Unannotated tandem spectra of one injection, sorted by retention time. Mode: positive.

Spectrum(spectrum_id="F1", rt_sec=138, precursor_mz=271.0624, ions=[(89.036, 8), (115.057, 5), (125.024, 3), (132.044, 3), (137.025, 18), (141.075, 5), (147.006, 3), (153.019, 6), (155.005, 4), (155.039, 3), (161.020, 8), (162.028, 4), (171.032, 3), (179.065, 4), (183.046, 3), (187.025, 3), (189.053, 3), (197.035, 4), (206.787, 3), (222.994, 3), (225.059, 3), (271.062, 100)])

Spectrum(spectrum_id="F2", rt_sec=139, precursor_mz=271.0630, ions=[(81.035, 2), (89.037, 9), (107.011, 4), (126.026, 2), (137.025, 18), (141.073, 2), (151.039, 2), (152.052, 3), (153.025, 3), (161.024, 13), (162.026, 3), (168.056, 3), (169.064, 4), (173.061, 6), (181.067, 2), (197.058, 4), (198.062, 2), (225.059, 4), (245.075, 8), (254.958, 2), (263.087, 9), (271.062, 100)])

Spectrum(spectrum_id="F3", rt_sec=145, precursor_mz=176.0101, ions=[(86.003, 22), (86.044, 2), (86.994, 16), (95.010, 100), (97.006, 9), (102.953, 5), (104.014, 48), (107.008, 6), (116.008, 25), (117.004, 6), (118.001, 10), (118.947, 3), (120.963, 3), (125.012, 24), (146.009, 10)])

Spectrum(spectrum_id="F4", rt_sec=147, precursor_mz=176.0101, ions=[(74.975, 3), (76.997, 4), (77.987, 12), (86.004, 27), (86.997, 19), (87.023, 2), (87.918, 3), (88.000, 9), (90.072, 6), (95.009, 100), (95.998, 18), (104.014, 42), (107.127, 4), (116.005, 33), (125.010, 6), (146.005, 8)])

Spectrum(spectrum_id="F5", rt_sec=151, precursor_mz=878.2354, ions=[(121.028, 85), (122.033, 6), (193.050, 18), (194.053, 6), (242.011, 9), (245.081, 35), (246.084, 13), (255.025, 7), (255.066, 24), (287.092, 100), (288.096, 38), (289.098, 10), (329.034, 18), (343.055, 11), (346.037, 13), (347.045, 50), (361.062, 36), (449.112, 28), (508.048, 6), (591.119, 5), (592.128, 6), (611.124, 17)])

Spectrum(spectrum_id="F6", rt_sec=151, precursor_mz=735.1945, ions=[(121.029, 76), (180.025, 13), (183.074, 13), (193.054, 17), (207.001, 10), (244.987, 9), (263.036, 9), (271.037, 9), (287.096, 44), (329.046, 11), (346.059, 22), (365.812, 13), (375.068, 12), (379.248, 100), (380.242, 20), (428.071, 9), (449.126, 18), (450.116, 11), (460.073, 11), (491.065, 9), (592.156, 11), (608.220, 9)])

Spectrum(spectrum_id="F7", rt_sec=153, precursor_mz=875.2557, ions=[(107.051, 6), (121.028, 100), (122.032, 9), (139.040, 2), (153.057, 4), (178.028, 6), (193.049, 8), (223.077, 2), (227.070, 4), (245.052, 2), (245.084, 14), (255.067, 5), (269.078, 2), (272.070, 2), (287.037, 2), (287.092, 81), (288.094, 6), (291.090, 4), (421.131, 7), (422.124, 2), (457.124, 2), (483.202, 2)])

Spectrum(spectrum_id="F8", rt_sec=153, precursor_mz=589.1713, ions=[(79.052, 11), (92.884, 3), (107.048, 21), (119.045, 4), (121.003, 4), (121.029, 100), (122.032, 4), (123.043, 3), (135.040, 4), (139.039, 16), (153.055, 71), (154.058, 8), (178.064, 3), (199.103, 3), (245.045, 6), (265.109, 3), (289.078, 4), (291.087, 81), (292.086, 5), (293.169, 5), (311.092, 4), (462.168, 3)])

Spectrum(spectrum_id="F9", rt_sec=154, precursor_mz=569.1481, ions=[(93.039, 9), (121.029, 100), (255.170, 7), (271.937, 7), (279.038, 8), (317.176, 7), (321.071, 8), (340.135, 7), (341.038, 6), (397.138, 7), (401.056, 6), (405.133, 6), (413.096, 6), (415.088, 9), (428.053, 11), (429.055, 20), (460.084, 16), (461.086, 10), (475.107, 59), (476.120, 8), (505.102, 6), (569.153, 16)])

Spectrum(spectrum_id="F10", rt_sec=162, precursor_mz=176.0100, ions=[(77.000, 4), (79.023, 4), (86.002, 26), (87.006, 5), (95.010, 100), (96.003, 7), (98.855, 2), (104.014, 68), (105.010, 4), (108.012, 3), (116.006, 17), (117.947, 5), (117.998, 5), (125.011, 12), (129.004, 9), (137.004, 3)])

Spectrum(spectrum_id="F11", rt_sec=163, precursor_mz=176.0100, ions=[(76.999, 5), (79.025, 4), (86.003, 31), (86.092, 4), (86.990, 18), (87.929, 3), (94.923, 3), (95.008, 100), (96.000, 19), (99.003, 4), (99.989, 4), (100.980, 4), (104.015, 83), (105.013, 4), (107.001, 17), (115.976, 5), (116.005, 14), (117.068, 4), (118.000, 13), (125.012, 14), (137.004, 6), (146.006, 15)])

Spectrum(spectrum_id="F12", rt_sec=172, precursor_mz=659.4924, ions=[(81.069, 18), (93.072, 58), (95.085, 100), (105.053, 19), (105.069, 30), (107.086, 54), (109.101, 34), (111.079, 19), (119.085, 30), (121.101, 47), (124.122, 19), (132.096, 24), (135.116, 55), (145.099, 25), (149.102, 21), (151.119, 32), (159.119, 45), (215.178, 59), (225.167, 22), (233.192, 44), (301.073, 23), (331.081, 62)])

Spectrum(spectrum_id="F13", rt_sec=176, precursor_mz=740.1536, ions=[(297.041, 2), (300.069, 3), (303.051, 8), (328.057, 8), (329.060, 2), (331.046, 8), (332.051, 2), (345.063, 7), (346.067, 11), (347.075, 2), (361.094, 100), (362.097, 22), (363.100, 4), (378.235, 2), (402.029, 2), (420.038, 2), (435.061, 9), (436.067, 3), (438.046, 12), (439.055, 7), (453.071, 15), (454.069, 3)])

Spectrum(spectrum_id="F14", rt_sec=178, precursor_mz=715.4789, ions=[(191.106, 2), (193.123, 3), (261.143, 1), (345.200, 1), (361.092, 2), (361.179, 1), (361.237, 100), (362.239, 13), (377.229, 14), (378.235, 1)])

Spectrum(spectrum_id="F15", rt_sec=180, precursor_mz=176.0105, ions=[(76.995, 15), (78.986, 4), (79.021, 3), (86.003, 33), (86.987, 3), (91.974, 4), (95.009, 100), (96.014, 5), (104.014, 59), (105.012, 4), (109.990, 3), (116.007, 24), (117.006, 4), (117.999, 4), (125.010, 11), (129.004, 3), (137.167, 6), (146.009, 9), (154.976, 4)])

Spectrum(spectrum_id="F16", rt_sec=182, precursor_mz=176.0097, ions=[(79.025, 5), (79.997, 3), (83.925, 7), (86.003, 31), (86.994, 6), (95.009, 100), (95.999, 25), (103.971, 6), (104.014, 89), (106.998, 10), (107.993, 5), (109.961, 7), (116.006, 20), (117.005, 5), (125.011, 11), (129.007, 6), (137.004, 11), (138.974, 3), (146.007, 11)])

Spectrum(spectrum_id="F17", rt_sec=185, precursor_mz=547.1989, ions=[(125.060, 29), (131.048, 26), (137.061, 27), (145.065, 43), (147.045, 44), (149.062, 50), (153.054, 35), (167.071, 47), (177.053, 53), (205.053, 65), (263.076, 23), (275.063, 23), (295.092, 24), (307.094, 46), (319.099, 32), (323.096, 85), (328.129, 24), (334.120, 31), (352.133, 23), (355.118, 100), (515.172, 92), (516.187, 34)])

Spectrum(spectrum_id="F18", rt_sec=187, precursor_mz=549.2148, ions=[(95.050, 9), (115.055, 7), (119.050, 8), (123.079, 5), (131.048, 25), (137.060, 45), (146.069, 5), (147.044, 9), (151.041, 16), (151.075, 6), (153.051, 7), (163.076, 13), (165.046, 6), (177.092, 8), (191.073, 24), (192.078, 7), (213.103, 6), (266.306, 6), (269.123, 10), (357.127, 13), (517.187, 100), (518.191, 43)])

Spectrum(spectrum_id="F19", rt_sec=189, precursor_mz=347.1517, ions=[(94.072, 17), (107.046, 15), (119.045, 9), (122.099, 5), (127.072, 8), (129.069, 7), (131.050, 25), (142.078, 5), (146.076, 5), (156.057, 8), (157.094, 5), (159.043, 15), (159.077, 13), (163.039, 100), (164.044, 12), (175.039, 16), (187.036, 14), (188.016, 7), (188.046, 6), (229.087, 5), (271.092, 8), (287.097, 4)])

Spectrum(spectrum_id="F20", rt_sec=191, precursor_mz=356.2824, ions=[(95.049, 10), (95.087, 13), (105.046, 10), (106.074, 9), (107.089, 10), (109.062, 12), (119.088, 34), (131.086, 20), (135.084, 31), (143.074, 10), (147.117, 100), (149.138, 13), (155.058, 9), (159.117, 16), (161.100, 15), (181.033, 12), (189.161, 9), (233.190, 13), (259.057, 15), (285.179, 12), (310.085, 9), (316.022, 11)])

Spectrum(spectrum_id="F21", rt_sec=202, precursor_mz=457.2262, ions=[(91.055, 12), (93.071, 3), (95.050, 9), (105.070, 22), (107.050, 7), (107.084, 4), (109.105, 3), (119.048, 15), (119.087, 5), (131.050, 5), (131.083, 4), (133.065, 27), (133.103, 5), (134.117, 5), (145.100, 6), (159.118, 7), (163.040, 100), (164.046, 7), (175.039, 5), (187.039, 3), (187.074, 3), (201.162, 4)])

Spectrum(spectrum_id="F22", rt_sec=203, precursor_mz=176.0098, ions=[(77.879, 2), (86.002, 13), (95.010, 100), (96.000, 15), (104.014, 39), (105.042, 4), (107.989, 5), (109.984, 4), (116.007, 31), (118.005, 4), (118.995, 3), (125.009, 9)])

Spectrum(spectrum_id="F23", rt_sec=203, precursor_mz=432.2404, ions=[(83.048, 6), (103.055, 5), (118.081, 8), (120.052, 5), (131.087, 7), (137.096, 10), (145.040, 9), (145.105, 8), (146.107, 9), (159.117, 37), (163.041, 100), (164.047, 17), (175.147, 6), (177.065, 8), (201.165, 54), (202.165, 9), (217.093, 8), (271.137, 6), (299.126, 27), (341.110, 6), (363.194, 25), (364.197, 19)])

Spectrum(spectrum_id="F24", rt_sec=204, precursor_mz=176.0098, ions=[(74.976, 5), (76.999, 5), (77.988, 5), (85.960, 5), (86.005, 31), (86.993, 6), (87.925, 5), (94.986, 8), (95.010, 100), (95.085, 6), (95.998, 11), (97.001, 5), (104.015, 47), (107.002, 8), (109.989, 4), (116.008, 37), (116.996, 5), (125.007, 18), (126.009, 5), (137.006, 4), (137.962, 5), (146.010, 6)])

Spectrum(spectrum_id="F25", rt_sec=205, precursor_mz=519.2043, ions=[(103.054, 25), (131.049, 100), (132.053, 10), (133.066, 2), (137.059, 4), (145.030, 6), (151.076, 3), (163.076, 17), (177.056, 11), (201.095, 3), (254.094, 2), (255.064, 2), (261.099, 2), (265.086, 2), (268.075, 5), (270.092, 3), (283.098, 24), (284.102, 3), (293.120, 3), (297.113, 9), (325.147, 8), (326.149, 3)])

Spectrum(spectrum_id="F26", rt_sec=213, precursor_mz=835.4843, ions=[(85.027, 13), (97.029, 100), (109.101, 7), (145.049, 6), (149.138, 8), (157.049, 46), (158.055, 6), (159.115, 8), (187.146, 7), (189.167, 6), (203.180, 14), (207.176, 7), (215.182, 6), (217.071, 18), (221.195, 8), (225.078, 8), (247.173, 6), (363.131, 7), (409.353, 10), (437.347, 28), (438.345, 10), (455.352, 16)])

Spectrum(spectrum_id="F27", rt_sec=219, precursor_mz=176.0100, ions=[(80.994, 9), (85.986, 15), (86.005, 40), (86.992, 22), (88.880, 6), (95.009, 84), (95.132, 10), (96.001, 10), (102.944, 9), (104.015, 100), (106.999, 8), (116.008, 16), (125.010, 9), (137.003, 12), (146.008, 14)])

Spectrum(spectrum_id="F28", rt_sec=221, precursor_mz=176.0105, ions=[(71.067, 7), (86.004, 49), (86.993, 9), (89.981, 4), (95.009, 100), (95.995, 10), (97.005, 6), (97.995, 5), (104.014, 42), (116.005, 27), (119.921, 4), (125.010, 13), (137.177, 5), (138.975, 5), (138.997, 5)])

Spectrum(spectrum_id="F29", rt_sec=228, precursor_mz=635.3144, ions=[(79.021, 74), (81.069, 4), (83.088, 10), (85.102, 7), (95.086, 23), (113.052, 4), (123.117, 8), (137.133, 8), (190.996, 5), (239.238, 63), (240.240, 12), (257.246, 7), (313.275, 100), (314.277, 19), (331.287, 67), (465.246, 10), (477.013, 4), (479.282, 4), (539.241, 8), (539.292, 33), (539.678, 4), (540.285, 6)])

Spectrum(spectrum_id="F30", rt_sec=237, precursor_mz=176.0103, ions=[(76.997, 13), (77.085, 12), (85.991, 10), (95.009, 100), (96.014, 22), (100.122, 5), (104.015, 52), (106.998, 8), (116.007, 24), (125.011, 11), (146.009, 8)])

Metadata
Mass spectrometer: Maxis II HD Bruker q-TOF
This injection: material: 3-hydroxy-2-phenylchromen-4-one; run type: standard
Dataset: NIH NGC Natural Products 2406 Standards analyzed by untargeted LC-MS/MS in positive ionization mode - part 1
